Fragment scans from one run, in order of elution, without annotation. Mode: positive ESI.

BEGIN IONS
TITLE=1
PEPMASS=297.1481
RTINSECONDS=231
297.151 999
295.189 734
209.116 702
210.118 503
295.132 453
237.089 402
211.078 386
177.095 343
139.112 328
181.088 281
END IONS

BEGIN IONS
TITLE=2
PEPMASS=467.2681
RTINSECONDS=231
467.271 999
465.250 380
250.108 164
251.129 163
449.249 160
111.075 110
164.119 107
137.058 101
139.045 92
261.124 90
END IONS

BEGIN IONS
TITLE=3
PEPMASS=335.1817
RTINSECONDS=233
335.180 999
193.084 165
333.204 150
317.208 136
333.180 135
125.093 112
111.083 111
163.111 99
259.185 92
195.175 87
END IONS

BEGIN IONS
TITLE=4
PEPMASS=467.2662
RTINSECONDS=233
467.268 999
465.249 386
251.123 212
267.160 120
349.167 96
409.213 88
211.136 85
207.097 69
115.077 60
206.126 59
END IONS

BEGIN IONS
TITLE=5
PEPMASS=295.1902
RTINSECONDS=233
295.186 999
259.202 800
276.213 718
279.164 629
197.061 615
225.087 592
235.165 518
211.078 511
95.050 503
120.077 503
END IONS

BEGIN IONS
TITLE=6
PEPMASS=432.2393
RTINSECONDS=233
432.239 999
304.122 201
240.105 194
258.113 185
414.231 181
259.120 174
368.221 110
242.112 105
380.285 82
293.211 74
END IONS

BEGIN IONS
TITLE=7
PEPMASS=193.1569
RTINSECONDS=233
175.149 999
193.159 955
135.115 379
133.103 198
134.108 194
176.149 181
136.121 130
95.081 113
147.121 102
107.083 88
END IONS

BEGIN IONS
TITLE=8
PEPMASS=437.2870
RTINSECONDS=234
437.284 999
435.236 393
435.270 275
217.141 87
194.112 68
275.149 59
241.165 48
225.102 48
181.047 47
181.089 45
END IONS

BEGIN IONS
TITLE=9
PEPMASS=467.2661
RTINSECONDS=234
467.269 999
465.249 731
465.205 165
325.171 156
193.085 126
251.129 122
265.140 109
309.155 104
447.274 99
223.126 95
END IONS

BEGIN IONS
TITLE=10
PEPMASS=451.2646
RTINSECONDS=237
451.265 999
449.251 481
225.108 135
335.189 105
110.071 79
433.259 78
183.100 76
265.143 75
449.310 63
277.142 58
END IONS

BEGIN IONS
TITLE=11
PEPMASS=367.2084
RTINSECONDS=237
367.208 999
365.196 242
351.251 139
365.137 138
167.106 92
183.099 86
349.245 75
250.078 74
184.068 71
151.108 65
END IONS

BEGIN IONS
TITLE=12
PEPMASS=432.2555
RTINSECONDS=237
415.248 999
245.138 817
432.250 803
414.253 679
170.117 588
157.096 579
395.232 442
189.115 438
311.221 433
293.209 429
END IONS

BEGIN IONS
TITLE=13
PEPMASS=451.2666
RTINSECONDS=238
451.265 999
449.249 247
431.265 105
433.250 77
311.224 71
225.112 61
245.143 51
335.186 44
393.225 44
351.212 43
END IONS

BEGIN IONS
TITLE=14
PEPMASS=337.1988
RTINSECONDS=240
337.199 999
335.218 129
335.181 91
275.201 69
173.098 62
179.104 61
121.064 61
151.109 61
208.131 55
247.068 55
END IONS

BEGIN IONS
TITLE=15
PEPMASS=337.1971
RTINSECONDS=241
337.199 999
335.178 135
335.219 124
275.201 71
189.109 57
260.211 53
193.077 52
311.058 50
320.189 49
117.067 43
END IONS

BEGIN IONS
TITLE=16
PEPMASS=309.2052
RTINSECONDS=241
273.173 999
293.219 808
291.163 757
167.113 691
207.141 654
265.152 646
149.092 602
165.128 536
189.128 529
127.077 485
END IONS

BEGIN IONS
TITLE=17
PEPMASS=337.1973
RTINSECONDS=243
337.195 999
319.166 345
335.181 174
318.212 119
99.081 115
335.217 114
124.121 102
237.103 98
301.110 95
170.089 94
END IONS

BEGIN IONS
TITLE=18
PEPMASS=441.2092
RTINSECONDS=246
441.204 999
423.206 206
425.309 206
141.099 200
439.231 198
439.263 192
229.131 184
367.121 176
261.099 168
114.144 160
END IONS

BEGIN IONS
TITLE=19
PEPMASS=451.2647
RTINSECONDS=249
451.268 999
449.252 378
251.125 135
309.163 123
335.187 100
291.159 77
433.258 60
393.224 56
161.096 46
293.134 41
END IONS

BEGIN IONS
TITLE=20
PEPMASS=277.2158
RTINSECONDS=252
277.218 999
233.139 326
259.207 270
241.198 254
175.154 182
121.103 175
205.096 159
97.028 155
187.103 153
177.122 150
END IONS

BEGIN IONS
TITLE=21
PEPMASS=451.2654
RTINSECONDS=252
451.266 999
449.255 708
433.257 108
118.087 96
151.082 92
449.209 91
93.070 86
202.136 75
251.128 70
237.153 69
END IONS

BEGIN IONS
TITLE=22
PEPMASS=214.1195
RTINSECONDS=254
214.116 999
195.145 204
139.007 179
157.083 118
149.135 107
END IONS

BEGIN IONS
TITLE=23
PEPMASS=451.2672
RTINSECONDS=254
451.265 999
449.248 374
309.175 168
261.107 132
433.262 125
291.163 84
435.241 74
225.116 71
193.121 69
279.158 65
END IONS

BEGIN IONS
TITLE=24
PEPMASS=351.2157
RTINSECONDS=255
351.212 999
349.198 426
99.042 222
241.118 131
212.066 126
235.095 118
317.249 112
248.133 108
100.047 105
261.066 105
END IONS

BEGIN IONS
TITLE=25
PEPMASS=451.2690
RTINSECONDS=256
451.265 999
449.252 978
245.138 214
125.093 157
164.110 124
417.259 118
433.268 118
227.126 117
347.185 113
431.243 102
END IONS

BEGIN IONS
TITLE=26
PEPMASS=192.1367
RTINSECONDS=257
192.139 999
119.050 104
135.118 85
151.100 75
161.063 63
163.069 33
END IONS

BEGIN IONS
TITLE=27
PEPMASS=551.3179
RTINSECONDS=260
551.316 999
549.300 679
307.150 130
184.072 115
191.105 103
291.154 101
221.083 96
183.097 89
295.155 89
309.172 81
END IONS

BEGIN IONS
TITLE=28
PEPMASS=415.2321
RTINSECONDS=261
415.236 999
395.242 300
191.072 240
227.123 222
379.244 222
125.097 211
121.106 194
167.075 171
381.268 171
171.097 169
END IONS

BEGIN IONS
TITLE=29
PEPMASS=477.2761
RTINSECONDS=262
475.265 999
459.284 151
127.075 144
475.321 135
207.065 129
441.268 115
245.138 95
474.290 93
429.204 92
441.209 92
END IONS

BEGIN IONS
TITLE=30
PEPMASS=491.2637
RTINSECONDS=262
491.261 999
489.244 709
245.140 693
471.258 398
472.260 373
227.126 359
283.151 352
453.249 295
302.166 262
432.234 258
END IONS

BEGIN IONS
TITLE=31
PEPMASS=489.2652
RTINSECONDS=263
471.260 999
181.125 886
489.268 862
283.151 859
245.137 756
227.127 746
453.254 519
246.142 506
301.164 476
161.133 416
END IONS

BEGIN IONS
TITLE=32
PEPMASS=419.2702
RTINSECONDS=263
419.276 999
417.245 506
401.252 281
363.225 262
417.143 253
151.115 226
81.074 223
227.128 214
217.145 212
259.150 205
END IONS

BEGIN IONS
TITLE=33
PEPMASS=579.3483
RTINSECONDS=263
579.347 999
577.329 520
265.140 135
541.353 128
377.232 119
192.101 114
287.165 101
379.227 100
522.320 98
561.388 96
END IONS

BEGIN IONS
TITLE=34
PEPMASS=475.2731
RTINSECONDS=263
189.111 999
473.247 925
259.095 837
233.081 830
245.134 793
105.072 661
457.250 602
205.128 580
286.221 544
265.147 529
END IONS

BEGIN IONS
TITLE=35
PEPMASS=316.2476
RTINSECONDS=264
316.250 999
149.060 238
85.030 164
199.166 84
283.107 66
83.047 47
175.102 47
213.168 44
179.108 40
268.971 38
END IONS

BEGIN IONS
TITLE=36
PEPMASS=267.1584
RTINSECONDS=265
267.155 999
243.081 117
209.113 107
81.069 106
231.133 103
249.190 101
249.149 82
195.113 76
248.169 70
250.113 67
END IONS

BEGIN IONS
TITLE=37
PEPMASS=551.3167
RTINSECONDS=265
549.297 999
551.314 881
549.376 387
335.187 268
290.205 261
337.108 166
359.147 166
548.332 152
309.220 149
86.098 143
END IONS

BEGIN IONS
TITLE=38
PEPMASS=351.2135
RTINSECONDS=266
351.213 999
349.198 215
189.087 91
334.179 83
202.115 77
349.274 75
179.104 69
168.095 68
173.141 67
317.170 67
END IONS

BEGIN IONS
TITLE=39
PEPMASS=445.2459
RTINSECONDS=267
156.078 999
110.069 868
443.260 704
443.302 530
182.089 513
99.043 486
131.085 442
231.122 437
331.185 426
213.087 420
END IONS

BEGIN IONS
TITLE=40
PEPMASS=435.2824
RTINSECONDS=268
255.231 999
433.255 882
237.224 199
149.131 178
167.076 133
209.085 129
195.105 128
183.106 119
166.056 113
173.114 113
END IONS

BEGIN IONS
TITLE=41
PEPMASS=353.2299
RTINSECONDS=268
351.215 999
353.228 962
193.121 173
283.086 152
149.070 135
165.084 132
165.062 123
333.205 123
184.070 118
196.208 118
END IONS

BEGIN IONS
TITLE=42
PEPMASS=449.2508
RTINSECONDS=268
449.252 999
447.257 227
428.778 130
211.131 123
164.111 120
249.143 115
431.253 112
255.162 104
193.122 101
313.092 99
END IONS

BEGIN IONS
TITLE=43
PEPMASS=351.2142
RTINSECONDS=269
351.215 999
349.198 197
93.071 99
173.147 95
183.098 94
167.103 88
333.204 83
163.104 82
331.201 82
107.084 81
END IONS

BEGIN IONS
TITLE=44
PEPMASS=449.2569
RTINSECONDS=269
449.260 999
447.239 254
305.138 151
109.104 136
207.103 133
431.244 106
164.110 103
245.152 99
429.245 86
86.061 85
END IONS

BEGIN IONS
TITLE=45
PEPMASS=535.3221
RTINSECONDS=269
535.318 999
533.310 661
307.157 164
249.146 157
363.191 106
95.050 97
417.219 96
419.202 91
147.117 90
279.124 88
END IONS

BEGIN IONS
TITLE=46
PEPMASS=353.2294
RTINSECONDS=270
353.229 999
351.216 768
333.208 118
183.100 94
185.121 86
99.048 81
109.104 77
337.199 76
221.127 73
316.183 71
END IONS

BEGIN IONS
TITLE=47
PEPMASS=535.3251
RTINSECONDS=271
535.325 999
533.318 432
517.309 219
533.266 204
291.158 160
267.156 154
335.181 149
419.244 147
233.158 131
184.076 117
END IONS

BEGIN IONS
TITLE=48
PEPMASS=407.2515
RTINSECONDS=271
407.250 999
405.213 121
139.051 111
183.102 104
101.059 100
333.206 97
203.145 82
173.119 76
165.089 74
253.146 72
END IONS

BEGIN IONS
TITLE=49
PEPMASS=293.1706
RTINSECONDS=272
293.168 999
275.204 668
277.215 497
291.156 473
245.176 366
274.210 361
184.105 356
179.142 351
189.122 336
157.105 317
END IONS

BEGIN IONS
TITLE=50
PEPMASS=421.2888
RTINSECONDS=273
421.292 999
419.240 189
419.281 147
403.275 82
219.141 57
163.109 47
249.149 45
261.117 44
197.075 42
229.197 42
END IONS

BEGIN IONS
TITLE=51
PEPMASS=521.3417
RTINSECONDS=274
521.343 999
519.329 596
505.335 110
307.157 81
181.091 79
263.164 78
161.062 70
195.133 68
177.053 68
83.049 62
END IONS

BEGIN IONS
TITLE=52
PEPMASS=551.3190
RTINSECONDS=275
551.314 999
549.302 384
549.372 359
335.180 169
333.165 168
194.088 140
123.039 135
548.305 90
137.064 88
118.088 85
END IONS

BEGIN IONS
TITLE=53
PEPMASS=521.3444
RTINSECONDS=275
521.343 999
519.328 491
503.331 135
151.091 115
167.069 115
501.280 105
287.158 102
193.119 92
254.142 85
253.142 84
END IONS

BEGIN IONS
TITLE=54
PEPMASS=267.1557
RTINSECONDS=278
267.159 999
123.075 94
235.180 90
227.054 84
215.155 79
151.075 77
176.144 75
265.125 75
223.109 66
247.231 58
END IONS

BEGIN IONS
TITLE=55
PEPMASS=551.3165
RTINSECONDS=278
551.322 999
549.299 606
549.376 436
177.090 200
162.076 177
548.328 171
207.141 165
349.192 155
533.322 135
275.134 133
END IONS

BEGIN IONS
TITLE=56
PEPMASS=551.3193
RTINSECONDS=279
551.316 999
549.297 854
549.381 726
251.125 305
548.283 222
197.128 194
335.193 191
333.200 159
227.127 157
337.110 155
END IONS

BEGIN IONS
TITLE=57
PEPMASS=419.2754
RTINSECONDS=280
419.276 999
417.269 300
211.094 155
227.117 120
167.073 118
139.050 112
183.136 110
290.180 87
399.149 85
264.237 81
END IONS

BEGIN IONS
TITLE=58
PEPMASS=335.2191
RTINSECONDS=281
335.218 999
333.202 37
317.205 33
81.071 22
289.223 21
278.246 21
95.048 21
227.144 20
271.102 20
273.185 20
END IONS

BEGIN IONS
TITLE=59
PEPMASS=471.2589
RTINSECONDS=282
227.125 999
245.138 927
283.155 496
453.246 399
228.130 213
454.246 206
125.092 158
354.193 155
163.110 140
181.121 140
END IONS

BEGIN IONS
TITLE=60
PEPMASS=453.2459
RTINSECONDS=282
453.244 999
451.268 472
227.128 171
335.189 87
125.098 86
266.153 77
433.277 77
265.142 73
419.269 71
283.152 70
END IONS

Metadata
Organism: Homo sapiens
Instrument: maXis
Study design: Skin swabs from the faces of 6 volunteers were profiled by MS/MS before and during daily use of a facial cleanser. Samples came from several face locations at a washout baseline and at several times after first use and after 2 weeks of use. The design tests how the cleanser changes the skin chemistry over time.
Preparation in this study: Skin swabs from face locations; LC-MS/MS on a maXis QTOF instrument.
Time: day 1, 8 hours after first use
Treatment: Colgate facial cleanser
Material: facial skin swab
Study: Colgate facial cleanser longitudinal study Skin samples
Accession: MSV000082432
